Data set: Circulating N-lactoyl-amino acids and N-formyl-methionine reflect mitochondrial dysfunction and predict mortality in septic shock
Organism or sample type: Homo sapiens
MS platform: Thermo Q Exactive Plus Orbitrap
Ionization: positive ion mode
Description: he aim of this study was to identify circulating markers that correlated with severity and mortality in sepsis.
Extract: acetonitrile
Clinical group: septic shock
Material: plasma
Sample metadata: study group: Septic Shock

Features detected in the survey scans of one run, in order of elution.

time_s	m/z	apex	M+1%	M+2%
229	290.105	3.1e4	-	-
229	158.067	3.1e4	-	-
229	272.794	3.0e4	-	-
230	114.091	3.9e5	-	-
230	180.102	3.0e5	12	-
230	299.139	3.0e5	18	-
230	337.142	2.2e5	15	-
230	112.039	1.2e5	-	-
230	408.179	9.0e4	-	-
230	277.209	7.0e4	-	-
230	221.092	6.9e4	-	-
230	248.078	5.7e4	-	-
230	648.367	5.4e4	-	-
230	252.125	5.4e4	-	-
230	243.069	4.8e4	-	-
230	194.102	4.7e4	-	-
230	264.054	4.5e4	-	-
230	314.779	4.5e4	-	-
230	364.142	3.6e4	-	-
230	189.069	3.5e4	-	-
230	229.118	3.2e4	-	-
230	720.019	3.2e4	-	-
230	118.068	3.2e4	-	-
230	591.345	2.9e4	-	-
231	162.055	3.4e5	-	-
231	244.065	2.0e5	-	-
231	266.139	1.7e5	-	-
231	528.316	1.1e5	-	-
231	118.065	1.0e5	-	-
231	302.196	9.5e4	-	-
231	305.149	8.0e4	-	-
231	413.069	7.6e4	-	-
231	346.064	7.5e4	-	-
231	315.080	5.3e4	-	-
231	360.069	4.6e4	-	-
231	316.086	4.4e4	-	-
231	183.113	3.9e4	-	-
231	251.128	3.7e4	-	-
231	335.124	3.7e4	-	-
231	498.269	3.3e4	-	-
231	346.131	3.0e4	-	-
231	655.297	3.0e4	-	-
232	137.046	8.8e5	6	-
232	257.226	4.7e5	21	-
232	298.115	4.4e5	12	-
232	144.066	4.0e5	-	-
232	206.150	3.5e5	-	-
232	166.072	2.8e5	-	-
232	96.922	2.3e5	-	-
232	301.118	1.9e5	-	-
232	206.118	1.5e5	-	-
232	269.088	1.2e5	-	-
232	134.060	1.1e5	-	-
232	544.311	1.0e5	-	-
232	251.075	8.1e4	-	-
232	249.021	7.3e4	-	-
232	343.005	7.2e4	-	-
232	535.288	7.0e4	-	-
232	256.821	6.8e4	-	-
232	112.896	6.7e4	-	-
232	246.847	6.6e4	-	-
232	188.092	6.3e4	-	-
232	553.294	6.1e4	-	-
232	345.002	6.0e4	-	-
232	190.107	5.4e4	-	-
232	204.044	5.3e4	-	-
232	254.824	5.1e4	-	-
232	312.155	5.1e4	-	-
232	271.075	4.6e4	-	-
232	322.107	4.2e4	-	-
232	200.859	3.4e4	-	-
232	113.046	2.9e4	-	-
234	80.948	7.1e5	-	-
234	173.128	6.0e5	8	-
234	82.945	2.7e5	-	-
234	104.071	2.0e5	-	-
234	156.077	1.0e5	-	-
234	89.035	9.5e4	-	-
234	203.081	8.1e4	-	-
234	198.862	7.7e4	-	-
234	98.919	7.3e4	-	-
234	162.076	7.0e4	-	-
234	431.181	5.5e4	34	-
234	319.129	5.4e4	-	-
234	142.061	5.3e4	-	-
234	549.266	5.0e4	-	-
234	209.117	4.6e4	-	-
234	140.903	4.2e4	-	-
234	250.988	3.5e4	-	-
234	263.139	3.4e4	-	-
234	716.024	3.1e4	-	-
234	347.000	2.9e4	-	-
234	183.076	2.9e4	-	-
235	128.933	2.1e5	-	-
235	168.066	2.0e5	-	-
235	263.103	1.4e5	-	-
235	162.058	1.2e5	-	-
235	269.138	1.2e5	-	-
235	237.087	1.1e5	-	-
235	172.072	1.0e5	-	-
235	155.045	9.9e4	-	-
235	145.032	8.6e4	-	-
235	430.316	8.4e4	-	-
235	482.228	8.1e4	-	-
235	186.112	7.8e4	-	-
235	130.930	6.9e4	-	-
235	234.876	6.6e4	-	-
235	244.850	6.4e4	-	-
235	170.082	6.3e4	-	-
235	186.891	5.9e4	-	-
235	88.022	4.8e4	-	-
235	254.139	3.4e4	-	-
235	288.119	3.2e4	-	-
235	436.252	3.1e4	-	-
235	129.102	3.0e4	-	-
235	274.165	3.0e4	-	-
235	291.069	3.0e4	-	-
235	189.087	2.9e4	-	-
236	224.128	2.4e5	13	-
236	152.071	1.2e5	-	-
236	134.027	9.6e4	-	-
236	287.100	7.7e4	-	-
236	291.120	6.4e4	-	-
236	511.283	5.7e4	-	-
236	246.097	4.3e4	-	-
236	169.959	3.1e4	-	-
236	304.805	3.0e4	-	-
238	416.592	1.4e5	40	-
238	98.071	1.2e5	-	-
238	208.118	1.0e5	-	-
238	174.998	8.9e4	-	-
238	196.865	8.2e4	-	-
238	196.097	7.0e4	-	-
238	236.998	6.8e4	-	-
238	217.082	6.2e4	-	-
238	138.906	6.2e4	-	-
238	300.180	6.0e4	-	-
238	275.106	5.8e4	-	-
238	162.112	5.8e4	-	-
238	172.133	5.2e4	-	-
238	224.074	4.9e4	-	-
238	313.100	4.4e4	-	-
238	568.348	4.3e4	-	-
238	154.050	4.0e4	-	-
238	188.888	3.9e4	-	-
238	323.160	3.7e4	-	-
238	294.957	3.4e4	-	-
238	339.038	3.4e4	-	-
238	347.961	3.3e4	-	-
238	238.071	2.9e4	-	-
239	75.055	1.6e5	-	-
239	270.170	1.2e5	-	-
239	183.069	1.1e5	-	-
239	158.027	6.3e4	-	-
239	227.053	5.3e4	-	-
239	236.873	4.6e4	-	-
239	222.097	4.3e4	-	-
239	101.035	3.9e4	-	-
240	176.037	9.3e4	-	-
240	160.133	8.4e4	-	-
240	136.048	5.5e4	-	-
241	307.019	2.1e5	-	-
241	104.992	1.7e5	-	-
241	157.047	9.9e4	-	-
243	244.154	3.1e5	-	-
243	157.076	2.9e5	-	-
243	265.035	2.0e5	-	-
243	264.123	1.1e5	-	-
243	73.076	9.6e4	-	-
243	158.084	7.3e4	-	-
243	136.062	7.1e4	-	-
243	462.196	7.1e4	-	-
243	525.329	5.7e4	-	-
243	239.064	5.6e4	-	-
243	357.001	4.2e4	-	-
243	427.160	4.0e4	-	-
244	409.187	6.3e5	21	-
244	132.081	5.9e5	10	-
244	130.065	5.7e5	-	-
244	560.306	2.7e5	33	-
244	170.060	2.6e5	-	-
244	475.133	2.6e5	-	-
244	206.095	2.5e5	-	-
244	565.261	1.7e5	-	-
244	218.092	1.6e5	-	-
244	607.312	1.5e5	-	-
244	344.102	1.5e5	-	-
244	219.076	1.4e5	-	-
244	338.149	1.2e5	-	-
244	355.004	1.1e5	-	-
244	176.128	1.1e5	-	-
244	701.204	9.6e4	-	-
244	142.065	8.1e4	-	-
244	173.071	6.7e4	-	-
244	467.152	6.6e4	-	-
244	333.022	4.5e4	-	-
245	91.054	5.0e5	-	-
245	126.012	2.7e5	-	-
245	117.057	1.7e5	-	-
245	260.047	1.7e5	-	-
